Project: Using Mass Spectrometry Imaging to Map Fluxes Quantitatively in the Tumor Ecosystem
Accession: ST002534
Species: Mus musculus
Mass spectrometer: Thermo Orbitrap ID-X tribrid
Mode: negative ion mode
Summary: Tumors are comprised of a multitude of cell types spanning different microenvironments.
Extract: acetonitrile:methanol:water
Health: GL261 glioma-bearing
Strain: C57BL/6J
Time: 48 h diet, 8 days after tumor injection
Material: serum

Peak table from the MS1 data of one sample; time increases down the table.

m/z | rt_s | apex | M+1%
260.023 | 373 | 4.3e3 | -
457.124 | 373 | 3.9e3 | -
76.040 | 373 | 3.0e3 | -
115.032 | 375 | 1.4e5 | -
367.148 | 375 | 1.2e5 | -
365.141 | 375 | 1.1e5 | -
136.052 | 375 | 1.1e5 | -
78.959 | 375 | 1.0e5 | -
71.014 | 375 | 1.0e5 | -
369.154 | 375 | 1.0e5 | -
90.019 | 375 | 9.9e4 | -
73.021 | 375 | 7.7e4 | -
370.157 | 375 | 7.7e4 | -
306.078 | 375 | 5.1e4 | -
72.017 | 375 | 4.9e4 | -
165.059 | 375 | 3.6e4 | -
114.028 | 375 | 3.6e4 | -
364.137 | 375 | 3.5e4 | -
161.046 | 375 | 2.9e4 | -
242.080 | 375 | 2.4e4 | -
442.180 | 375 | 2.3e4 | 36
162.049 | 375 | 2.1e4 | -
134.045 | 375 | 2.0e4 | -
122.045 | 375 | 1.7e4 | -
245.090 | 375 | 1.6e4 | -
174.017 | 375 | 1.5e4 | -
318.096 | 375 | 1.5e4 | -
223.052 | 375 | 1.5e4 | -
100.031 | 375 | 1.5e4 | -
120.038 | 375 | 1.5e4 | -
321.106 | 375 | 1.4e4 | -
324.094 | 375 | 1.3e4 | -
256.096 | 375 | 1.2e4 | -
331.127 | 375 | 1.1e4 | -
558.207 | 375 | 1.1e4 | -
220.040 | 375 | 1.1e4 | -
162.051 | 375 | 1.1e4 | -
245.092 | 375 | 1.1e4 | -
122.046 | 375 | 1.1e4 | -
121.042 | 375 | 1.0e4 | -
171.008 | 375 | 9.5e3 | -
390.175 | 375 | 9.3e3 | -
445.190 | 375 | 9.2e3 | -
243.083 | 375 | 8.8e3 | -
120.039 | 375 | 8.1e3 | -
440.173 | 375 | 7.7e3 | -
121.043 | 375 | 7.5e3 | -
245.100 | 375 | 7.4e3 | -
439.170 | 375 | 7.2e3 | -
133.043 | 375 | 6.7e3 | -
220.093 | 375 | 6.6e3 | -
554.194 | 375 | 6.2e3 | -
152.056 | 375 | 5.9e3 | -
319.100 | 375 | 5.9e3 | -
110.045 | 375 | 5.5e3 | -
86.033 | 375 | 5.1e3 | -
197.022 | 375 | 5.0e3 | -
76.972 | 375 | 4.8e3 | -
259.106 | 375 | 4.4e3 | -
438.167 | 375 | 4.3e3 | -
320.103 | 375 | 4.2e3 | -
242.088 | 375 | 4.2e3 | -
187.082 | 375 | 4.1e3 | -
222.100 | 375 | 4.1e3 | -
228.081 | 375 | 4.1e3 | -
278.118 | 375 | 3.7e3 | -
228.072 | 375 | 3.6e3 | -
85.030 | 375 | 3.2e3 | -
328.117 | 375 | 3.2e3 | -
120.987 | 375 | 3.2e3 | -
157.089 | 375 | 2.9e3 | -
366.144 | 377 | 1.1e5 | -
101.025 | 377 | 9.7e4 | -
117.038 | 377 | 8.7e4 | 8
103.031 | 377 | 7.1e4 | -
164.056 | 377 | 6.4e4 | -
72.017 | 377 | 4.0e4 | -
113.025 | 377 | 3.8e4 | -
363.134 | 377 | 3.0e4 | -
163.052 | 377 | 2.9e4 | -
166.062 | 377 | 2.8e4 | -
311.129 | 377 | 2.4e4 | -
362.130 | 377 | 2.4e4 | -
562.221 | 377 | 2.1e4 | 47
310.126 | 377 | 2.0e4 | -
87.009 | 377 | 1.9e4 | -
131.066 | 377 | 1.6e4 | -
185.082 | 377 | 1.5e4 | -
133.042 | 377 | 1.5e4 | -
166.064 | 377 | 1.4e4 | -
560.214 | 377 | 1.4e4 | -
157.125 | 377 | 1.4e4 | -
561.217 | 377 | 1.3e4 | -
161.047 | 377 | 1.2e4 | -
135.048 | 377 | 1.0e4 | -
556.201 | 377 | 1.0e4 | -
131.035 | 377 | 1.0e4 | -
187.080 | 377 | 1.0e4 | -
361.127 | 377 | 9.7e3 | -
245.097 | 377 | 9.1e3 | -
149.059 | 377 | 9.1e3 | -
387.166 | 377 | 8.7e3 | -
231.082 | 377 | 8.3e3 | -
149.060 | 377 | 7.6e3 | -
130.089 | 377 | 7.4e3 | -
564.227 | 377 | 7.2e3 | -
555.198 | 377 | 6.7e3 | -
151.052 | 377 | 5.6e3 | -
277.134 | 377 | 5.6e3 | -
185.083 | 377 | 5.5e3 | -
553.191 | 377 | 5.4e3 | -
222.049 | 377 | 5.2e3 | -
98.024 | 377 | 5.2e3 | -
185.085 | 377 | 5.2e3 | -
87.027 | 377 | 5.1e3 | -
129.057 | 377 | 4.6e3 | -
110.046 | 377 | 3.7e3 | -
275.109 | 377 | 3.6e3 | -
240.001 | 377 | 3.5e3 | -
158.035 | 377 | 3.3e3 | -
114.936 | 377 | 3.1e3 | -
104.035 | 379 | 1.4e5 | 5
90.047 | 379 | 1.3e5 | -
313.137 | 379 | 9.2e4 | -
315.143 | 379 | 4.2e4 | -
314.140 | 379 | 4.0e4 | -
312.133 | 379 | 3.2e4 | -
559.211 | 379 | 1.5e4 | -
565.230 | 379 | 1.4e4 | -
557.203 | 379 | 1.2e4 | -
154.064 | 379 | 1.1e4 | -
188.057 | 379 | 9.8e3 | -
144.040 | 379 | 9.6e3 | -
332.130 | 379 | 9.0e3 | -
114.029 | 379 | 7.9e3 | -
190.063 | 379 | 7.7e3 | -
334.137 | 379 | 7.0e3 | -
190.065 | 379 | 6.9e3 | -
193.073 | 379 | 6.0e3 | -
191.067 | 379 | 5.8e3 | -
188.058 | 379 | 5.4e3 | -
189.060 | 379 | 5.3e3 | -
191.068 | 379 | 4.9e3 | -
192.070 | 379 | 4.3e3 | -
98.025 | 379 | 4.0e3 | -
243.057 | 379 | 3.9e3 | -
329.120 | 379 | 3.4e3 | -
155.002 | 379 | 3.2e3 | -
246.068 | 379 | 3.2e3 | -
187.098 | 379 | 3.1e3 | -
75.009 | 379 | 2.9e3 | -
451.103 | 379 | 2.7e3 | -
151.063 | 381 | 7.4e4 | -
117.039 | 381 | 1.9e4 | -
130.042 | 381 | 1.6e4 | -
103.059 | 381 | 1.6e4 | -
131.045 | 381 | 1.5e4 | -
129.039 | 381 | 1.5e4 | -
104.063 | 381 | 1.3e4 | -
105.066 | 381 | 6.7e3 | -
333.133 | 381 | 5.9e3 | -
103.060 | 381 | 5.8e3 | -
330.123 | 381 | 5.0e3 | -
173.424 | 381 | 4.7e3 | -
192.072 | 381 | 4.4e3 | -
132.049 | 381 | 4.3e3 | -
112.052 | 381 | 3.8e3 | -
297.153 | 381 | 3.0e3 | -
128.036 | 383 | 5.0e4 | -
102.056 | 383 | 2.5e4 | -
367.028 | 383 | 2.2e4 | -
364.018 | 383 | 8.2e3 | -
150.042 | 383 | 8.1e3 | -
108.013 | 383 | 5.4e3 | -
267.058 | 383 | 4.6e3 | -
103.004 | 383 | 4.1e3 | -
366.024 | 383 | 4.1e3 | -
304.028 | 383 | 3.3e3 | -
154.948 | 385 | 1.0e5 | -
172.959 | 385 | 1.0e5 | -
123.903 | 385 | 9.2e4 | -
150.040 | 385 | 2.4e4 | -
152.047 | 385 | 8.5e3 | -
149.037 | 385 | 6.4e3 | -
152.048 | 385 | 4.6e3 | -
149.061 | 385 | 4.6e3 | -
248.097 | 385 | 3.9e3 | -
250.104 | 385 | 3.9e3 | -
261.010 | 385 | 2.9e3 | -
93.002 | 387 | 5.8e4 | -
331.146 | 387 | 4.7e4 | -
332.149 | 387 | 2.5e4 | -
333.153 | 387 | 2.3e4 | -
156.946 | 387 | 2.0e4 | -
330.143 | 387 | 1.9e4 | -
329.139 | 387 | 1.5e4 | -
328.136 | 387 | 1.2e4 | -
334.156 | 387 | 1.2e4 | -
327.132 | 387 | 8.6e3 | -
247.094 | 387 | 6.6e3 | -
